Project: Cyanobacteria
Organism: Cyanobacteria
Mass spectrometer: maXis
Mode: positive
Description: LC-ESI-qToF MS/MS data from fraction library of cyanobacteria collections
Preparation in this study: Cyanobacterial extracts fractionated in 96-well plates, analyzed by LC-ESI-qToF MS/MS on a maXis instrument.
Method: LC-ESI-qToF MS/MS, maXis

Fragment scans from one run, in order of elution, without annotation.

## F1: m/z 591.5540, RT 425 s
high (> 30 %)	589.428

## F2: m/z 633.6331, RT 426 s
high (> 30 %)	149.065 / 177.093 / 179.100 / 226.952 / 301.203 / 309.206 / 349.174 / 363.933 / 394.255 / 432.850 / 459.194 / 462.273 / 472.277 / 573.406 / 579.418 / 591.371 / 592.377 / 630.500 / 631.343 / 631.432
mid (5–30 %)	155.066 / 158.968 / 233.080 / 277.095 / 303.106 / 363.830 / 447.855 / 503.360 / 532.670 / 547.347 / 553.447 / 554.447 / 574.397 / 575.426 / 612.345 / 615.410

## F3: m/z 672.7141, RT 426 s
high (> 30 %)	119.047 / 122.092 / 133.082 / 181.194 / 193.012 / 205.107 / 226.952 / 243.948 / 261.147 / 265.966 / 294.211 / 315.193 / 349.176 / 350.196 / 362.927 / 504.293 / 508.798 / 534.417 / 541.287 / 553.418 / 565.215 / 582.766 / 587.791 / 600.473 / 603.793 / 629.784 / 629.929 / 633.810 / 634.145 / 653.420 / 655.493 / 656.510 / 670.375

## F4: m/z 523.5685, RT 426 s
high (> 30 %)	327.202 / 509.405
mid (5–30 %)	133.086 / 177.111 / 183.209 / 221.137 / 315.290 / 328.206 / 510.409
low (≤ 5 %)	117.086 / 184.212 / 219.135 / 222.145 / 239.146 / 265.157 / 271.262 / 283.172 / 303.186 / 309.190 / 391.251 / 421.348 / 465.382 / 510.523 / 511.411 / 520.339 / 520.430 / 521.838

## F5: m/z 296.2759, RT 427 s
high (> 30 %)	163.027 / 183.077 / 189.043 / 205.088 / 207.057 / 233.067 / 251.077 / 259.090 / 277.096
mid (5–30 %)	139.055 / 145.015 / 159.036 / 160.134 / 161.061 / 175.063 / 176.030 / 208.949 / 211.068 / 230.995 / 231.122 / 234.078 / 252.898 / 257.175 / 257.252 / 263.141 / 268.294 / 278.071 / 279.110 / 279.237 / 281.242 / 294.150

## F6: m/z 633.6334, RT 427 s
high (> 30 %)	121.100 / 133.086 / 226.951 / 231.915 / 264.911 / 265.162 / 277.099 / 310.201 / 349.188 / 366.175 / 415.906 / 498.901 / 547.362 / 582.732 / 591.385 / 617.424 / 631.434
mid (5–30 %)	145.105 / 199.091 / 243.206 / 317.996 / 337.273 / 346.866 / 362.927 / 362.961 / 371.229 / 430.911 / 431.882 / 507.888 / 512.030 / 553.442 / 572.751 / 585.767 / 610.849 / 631.527 / 633.634

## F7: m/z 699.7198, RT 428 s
high (> 30 %)	51.021 / 127.035 / 127.154 / 133.086 / 151.091 / 158.963 / 177.110 / 207.121 / 221.144 / 265.165 / 267.168 / 303.193 / 309.194 / 315.125 / 315.281 / 385.244 / 430.920 / 503.309 / 576.763 / 607.760 / 633.457 / 634.483 / 667.234 / 685.519 / 686.516 / 697.408 / 697.450
mid (5–30 %)	155.071 / 220.863 / 242.936 / 311.000 / 441.273 / 447.198 / 569.242 / 589.418 / 598.465

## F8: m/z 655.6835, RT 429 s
high (> 30 %)	133.085 / 459.280 / 641.480
mid (5–30 %)	89.062 / 129.990 / 134.087 / 177.109 / 181.017 / 183.212 / 190.014 / 218.125 / 221.141 / 226.146 / 226.985 / 240.159 / 265.163 / 284.229 / 286.289 / 309.192 / 314.998 / 315.289 / 329.177 / 334.298 / 344.842 / 379.925 / 397.228 / 412.210 / 551.262 / 553.425 / 565.366 / 597.458 / 607.804 / 609.886 / 642.484 / 653.342 / 653.415

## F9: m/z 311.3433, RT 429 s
high (> 30 %)	123.084 / 152.147 / 161.092 / 197.039 / 201.077 / 219.087 / 219.107 / 229.073 / 232.928 / 248.971 / 250.902 / 250.943 / 251.095 / 255.926 / 270.110 / 271.268 / 279.916 / 286.121 / 309.136 / 309.205 / 309.258

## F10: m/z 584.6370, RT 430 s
high (> 30 %)	133.083 / 212.122 / 213.117 / 221.138 / 285.287 / 311.151 / 317.305 / 371.239 / 435.375 / 474.871 / 504.383 / 511.432 / 511.797 / 512.422 / 539.119 / 566.952 / 567.449 / 568.104 / 568.419 / 568.498 / 582.449
mid (5–30 %)	297.892 / 307.972 / 509.396 / 568.452 / 581.271 / 582.361

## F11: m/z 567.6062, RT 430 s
high (> 30 %)	553.430
mid (5–30 %)	133.084 / 133.106 / 158.963 / 177.111 / 221.142 / 226.956 / 265.176 / 271.261 / 315.289 / 371.229 / 372.225 / 554.431 / 555.437
low (≤ 5 %)	134.092 / 178.111 / 179.130 / 183.213 / 195.122 / 224.155 / 309.194 / 315.150 / 327.207 / 359.320 / 359.977 / 363.928 / 441.311 / 475.205 / 478.194 / 482.410 / 503.758 / 509.396 / 510.420 / 564.652 / 565.187 / 565.366

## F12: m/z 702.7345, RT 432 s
high (> 30 %)	177.112 / 309.199 / 633.450 / 685.507
mid (5–30 %)	105.052 / 127.144 / 131.072 / 133.983 / 134.087 / 175.089 / 195.113 / 223.152 / 265.168 / 267.161 / 284.108 / 294.938 / 301.117 / 311.213 / 311.263 / 312.211 / 316.126 / 322.232 / 332.855 / 337.207 / 366.232 / 504.306 / 566.887 / 619.451 / 621.278 / 634.453 / 637.049 / 646.282 / 673.255 / 674.035 / 686.512 / 694.961

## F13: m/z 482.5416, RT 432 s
high (> 30 %)	465.377
mid (5–30 %)	151.103 / 177.112 / 227.242 / 271.262 / 283.177 / 333.182 / 466.381
low (≤ 5 %)	117.096 / 127.154 / 161.112 / 178.127 / 178.959 / 179.143 / 183.209 / 210.903 / 221.131 / 257.162 / 265.157 / 272.261 / 284.179 / 307.260 / 330.058 / 335.266 / 366.910 / 368.260 / 418.889 / 422.358 / 439.231 / 441.239 / 441.323 / 462.923 / 465.808 / 468.384 / 480.283 / 480.388

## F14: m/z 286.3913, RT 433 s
high (> 30 %)	284.330
mid (5–30 %)	157.099 / 167.174 / 183.071 / 219.201 / 220.934 / 222.044 / 242.914 / 260.115 / 268.291 / 284.165

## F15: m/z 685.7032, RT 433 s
high (> 30 %)	619.438 / 620.438 / 683.432
mid (5–30 %)	64.053 / 119.086 / 133.087 / 161.117 / 205.144 / 221.135 / 259.093 / 265.166 / 331.220 / 357.327 / 397.251 / 415.240 / 425.155 / 427.822 / 456.809 / 503.303 / 505.809 / 555.221 / 572.898 / 589.438 / 598.319 / 599.444 / 604.467 / 621.441 / 625.780 / 635.408 / 646.378 / 654.844 / 666.714 / 677.381 / 682.438 / 683.519 / 684.036

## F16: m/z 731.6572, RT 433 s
high (> 30 %)	663.464 / 664.467
mid (5–30 %)	174.014 / 194.944 / 217.159 / 226.950 / 256.237 / 301.145 / 311.266 / 312.967 / 363.070 / 365.147 / 392.877 / 430.282 / 430.906 / 456.762 / 472.237 / 508.223 / 508.358 / 515.186 / 633.437 / 649.483 / 663.323 / 663.539 / 664.358 / 665.480 / 666.473 / 666.555 / 668.251 / 685.502 / 727.421 / 727.474 / 728.457
low (≤ 5 %)	729.467

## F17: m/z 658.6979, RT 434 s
high (> 30 %)	641.485 / 642.488
mid (5–30 %)	117.085 / 131.069 / 133.086 / 134.098 / 177.114 / 195.068 / 219.119 / 221.136 / 222.136 / 241.292 / 256.189 / 265.167 / 271.262 / 309.188 / 310.203 / 315.131 / 315.290 / 325.089 / 353.217 / 384.206 / 415.255 / 441.255 / 459.280 / 460.286 / 505.929 / 553.440 / 556.782 / 560.380 / 596.796 / 597.409 / 605.103 / 643.486 / 655.082 / 656.497

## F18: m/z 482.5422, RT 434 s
high (> 30 %)	283.178 / 465.378
mid (5–30 %)	112.074 / 117.088 / 133.082 / 133.111 / 144.048 / 151.076 / 177.113 / 221.147 / 227.236 / 232.130 / 237.165 / 239.164 / 246.871 / 271.068 / 271.260 / 315.290 / 336.922 / 349.859 / 351.178 / 351.204 / 355.231 / 365.900 / 377.855 / 410.228 / 412.932 / 421.358 / 424.408 / 439.164 / 449.915 / 456.651 / 463.775 / 466.387 / 467.383 / 479.263

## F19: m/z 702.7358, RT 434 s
high (> 30 %)	128.950 / 133.088 / 142.162 / 177.108 / 226.955 / 257.043 / 291.235 / 297.911 / 311.241 / 315.125 / 326.277 / 368.187 / 429.201 / 430.919 / 454.816 / 464.233 / 492.879 / 497.266 / 503.225 / 503.296 / 554.339 / 581.747 / 614.443 / 621.347 / 633.467 / 635.402 / 636.390 / 678.769 / 685.495 / 687.516 / 699.510 / 700.542
mid (5–30 %)	700.315

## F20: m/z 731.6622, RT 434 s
high (> 30 %)	663.466
mid (5–30 %)	128.950 / 162.048 / 217.079 / 254.892 / 282.996 / 312.261 / 327.291 / 335.105 / 359.153 / 378.080 / 385.232 / 389.241 / 403.198 / 423.503 / 431.802 / 434.896 / 468.832 / 478.014 / 527.291 / 607.744 / 633.458 / 663.215 / 663.384 / 663.609 / 664.469 / 665.463 / 677.727 / 702.834 / 713.546 / 725.436 / 727.431 / 727.472 / 727.533 / 728.471 / 729.472

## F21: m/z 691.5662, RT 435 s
high (> 30 %)	152.888 / 205.124 / 216.921 / 222.014 / 226.954 / 249.206 / 253.100 / 271.081 / 312.144 / 341.138 / 368.172 / 374.933 / 388.833 / 401.122 / 402.961 / 425.269 / 467.406 / 498.340 / 542.810 / 557.872 / 560.874 / 562.793 / 571.413 / 572.421 / 579.531 / 590.416 / 605.817 / 619.449 / 620.440 / 621.448 / 622.945 / 631.285 / 635.828 / 658.381 / 660.936 / 666.872

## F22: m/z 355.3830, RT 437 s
high (> 30 %)	113.910 / 171.099 / 201.123 / 228.263 / 243.945 / 257.149 / 266.911 / 275.892 / 288.919 / 294.214 / 299.073 / 308.855 / 319.197 / 331.307 / 333.668 / 353.270

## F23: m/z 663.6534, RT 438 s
high (> 30 %)	133.091 / 140.151 / 178.991 / 197.136 / 226.954 / 233.183 / 246.069 / 268.112 / 311.249 / 332.913 / 361.193 / 375.196 / 376.813 / 385.905 / 390.118 / 432.887 / 453.273 / 453.917 / 460.268 / 514.121 / 514.915 / 526.918 / 527.182 / 553.446 / 589.413 / 590.427 / 597.459 / 615.386 / 620.044 / 646.996 / 660.124 / 660.465 / 661.371 / 661.427 / 661.956 / 662.063

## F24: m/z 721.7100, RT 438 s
high (> 30 %)	123.116 / 133.082 / 166.945 / 214.114 / 226.960 / 240.150 / 297.244 / 311.213 / 327.009 / 328.218 / 343.104 / 343.240 / 372.968 / 374.264 / 403.306 / 408.815 / 484.794 / 508.268 / 512.737 / 520.988 / 550.673 / 585.044 / 587.400 / 588.379 / 620.986 / 633.419 / 661.448 / 662.431 / 664.556 / 678.843 / 679.335 / 688.853 / 693.708 / 704.498 / 717.581 / 719.389

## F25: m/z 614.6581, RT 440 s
high (> 30 %)	133.088 / 597.457
mid (5–30 %)	134.089 / 141.168 / 162.994 / 177.116 / 215.137 / 221.134 / 222.908 / 242.930 / 259.118 / 283.164 / 305.192 / 314.995 / 315.288 / 316.296 / 335.233 / 343.193 / 347.207 / 371.229 / 373.218 / 397.232 / 415.250 / 415.358 / 416.263 / 435.843 / 436.068 / 444.128 / 457.349 / 481.156 / 517.370 / 536.940 / 553.442 / 598.460 / 610.913 / 611.316

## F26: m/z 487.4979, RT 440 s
high (> 30 %)	175.956 / 258.904 / 295.198 / 403.194 / 408.948 / 422.194 / 424.799 / 424.856 / 427.275 / 444.233 / 468.375 / 485.158 / 485.262 / 485.292 / 485.338 / 485.776

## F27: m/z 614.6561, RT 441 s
high (> 30 %)	133.089 / 178.116 / 201.069 / 203.086 / 216.918 / 221.141 / 226.954 / 265.165 / 288.188 / 293.086 / 315.289 / 353.224 / 389.065 / 409.189 / 411.240 / 415.259 / 419.268 / 485.250 / 504.896 / 509.300 / 521.969 / 525.147 / 542.227 / 545.386 / 553.001 / 588.278 / 597.289 / 597.452 / 598.548 / 599.462 / 612.364

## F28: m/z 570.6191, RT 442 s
high (> 30 %)	371.227 / 553.431 / 554.435
mid (5–30 %)	133.085 / 177.111 / 183.207 / 221.145 / 283.176 / 372.228 / 555.433 / 568.446
low (≤ 5 %)	46.945 / 115.962 / 117.090 / 125.131 / 157.099 / 178.110 / 195.008 / 227.233 / 261.118 / 267.171 / 272.261 / 289.188 / 300.914 / 309.186 / 315.286 / 353.219 / 354.216 / 392.818 / 413.204 / 481.759 / 537.881 / 556.755 / 559.383 / 566.928 / 568.304

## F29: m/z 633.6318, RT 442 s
high (> 30 %)	157.104 / 221.141 / 226.950 / 239.186 / 243.119 / 246.138 / 291.226 / 301.173 / 311.254 / 322.143 / 345.230 / 362.928 / 378.386 / 420.202 / 428.028 / 430.926 / 499.154 / 512.782 / 520.398 / 564.245 / 568.260 / 573.388 / 574.416 / 591.386 / 603.778 / 615.396 / 617.426 / 630.238 / 630.401 / 630.454 / 630.497

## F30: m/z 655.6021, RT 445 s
high (> 30 %)	187.088 / 242.927 / 257.076 / 264.020 / 274.157 / 275.106 / 275.899 / 283.187 / 296.859 / 301.159 / 308.971 / 331.152 / 355.284 / 386.304 / 392.894 / 459.279 / 476.420 / 477.259 / 484.896 / 513.806 / 521.214 / 529.402 / 535.190 / 560.414 / 564.274 / 568.261 / 569.314 / 573.309 / 579.279 / 598.165 / 652.408 / 653.259 / 653.375 / 653.425

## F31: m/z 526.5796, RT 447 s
high (> 30 %)	509.405
mid (5–30 %)	127.145 / 133.084 / 134.957 / 151.039 / 171.071 / 175.099 / 177.116 / 183.208 / 184.225 / 195.150 / 203.106 / 226.886 / 239.151 / 249.037 / 259.045 / 283.167 / 309.209 / 315.289 / 324.118 / 327.195 / 328.215 / 329.026 / 337.207 / 401.227 / 417.239 / 457.316 / 463.258 / 464.350 / 489.331 / 490.326 / 497.139 / 510.404 / 511.405 / 523.586 / 524.599

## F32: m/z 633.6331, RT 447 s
high (> 30 %)	158.968 / 200.202 / 217.162 / 231.086 / 293.171 / 298.235 / 306.218 / 323.066 / 339.810 / 362.927 / 363.917 / 384.238 / 412.848 / 421.794 / 424.889 / 425.152 / 430.915 / 431.907 / 433.964 / 497.010 / 498.893 / 507.112 / 507.368 / 511.225 / 527.868 / 536.830 / 573.395 / 574.839 / 593.744 / 615.866 / 630.518 / 631.258 / 631.330 / 631.424

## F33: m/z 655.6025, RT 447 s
high (> 30 %)	131.074 / 173.075 / 177.125 / 199.091 / 226.946 / 257.060 / 268.151 / 307.110 / 374.195 / 399.201 / 409.665 / 430.209 / 442.452 / 499.377 / 500.294 / 507.229 / 525.252 / 534.218 / 558.471 / 566.258 / 567.267 / 568.275 / 595.069 / 638.281 / 653.262 / 653.400 / 653.444

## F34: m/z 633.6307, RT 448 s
high (> 30 %)	220.937 / 226.942 / 227.960 / 339.253 / 362.234 / 362.927 / 362.992 / 377.327 / 418.882 / 425.324 / 434.213 / 438.177 / 484.541 / 490.269 / 511.395 / 512.395 / 573.407 / 574.782 / 595.127 / 630.928 / 631.275 / 631.336 / 631.419

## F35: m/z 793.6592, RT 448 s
high (> 30 %)	158.963 / 200.210 / 226.961 / 257.245 / 257.887 / 259.753 / 281.279 / 282.147 / 403.355 / 440.429 / 442.788 / 526.065 / 588.771 / 615.303 / 658.404 / 664.452 / 684.730 / 701.218 / 708.259 / 731.265 / 748.774 / 770.849 / 772.463 / 791.429 / 791.633 / 792.140

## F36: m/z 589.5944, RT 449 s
high (> 30 %)	182.111 / 185.131 / 209.053 / 275.139 / 288.922 / 291.225 / 313.105 / 317.905 / 319.222 / 331.163 / 373.242 / 407.823 / 422.138 / 424.676 / 434.164 / 457.903 / 465.299 / 475.813 / 511.459 / 527.339 / 530.384 / 552.324 / 556.278 / 569.262 / 570.459 / 573.409 / 576.783 / 586.818 / 587.199 / 587.315 / 587.372 / 587.413

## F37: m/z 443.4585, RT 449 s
high (> 30 %)	158.963 / 167.012 / 201.155 / 265.966 / 287.152 / 375.205 / 441.202 / 441.258 / 441.312 / 441.767

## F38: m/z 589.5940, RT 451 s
high (> 30 %)	112.077 / 142.937 / 165.087 / 210.104 / 220.940 / 225.041 / 225.109 / 227.204 / 234.060 / 243.936 / 269.208 / 303.131 / 319.272 / 327.941 / 365.350 / 371.219 / 376.806 / 388.878 / 391.188 / 415.266 / 430.205 / 435.890 / 440.822 / 472.905 / 482.795 / 486.207 / 509.257 / 529.269 / 531.303 / 548.352 / 555.818 / 585.334 / 586.376 / 586.485 / 587.300

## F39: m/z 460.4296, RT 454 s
high (> 30 %)	133.082 / 141.162 / 142.097 / 145.022 / 177.108 / 201.079 / 210.114 / 226.952 / 232.135 / 248.247 / 259.953 / 308.228 / 316.191 / 317.232 / 327.855 / 349.061 / 351.198 / 377.742 / 392.201 / 394.692 / 398.869 / 399.183 / 419.164 / 423.256 / 431.276 / 437.892 / 450.307 / 451.173 / 452.293 / 454.272 / 457.264 / 457.790 / 458.335 / 458.351 / 458.812

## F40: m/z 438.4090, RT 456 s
high (> 30 %)	113.105 / 114.115 / 144.077 / 161.060 / 183.042 / 183.117 / 207.211 / 210.118 / 221.139 / 234.892 / 299.158 / 308.221 / 313.270 / 314.280 / 329.186 / 329.692 / 340.707 / 348.315 / 368.197 / 415.206 / 421.277 / 422.260 / 427.307 / 428.800 / 435.767 / 435.818 / 436.265
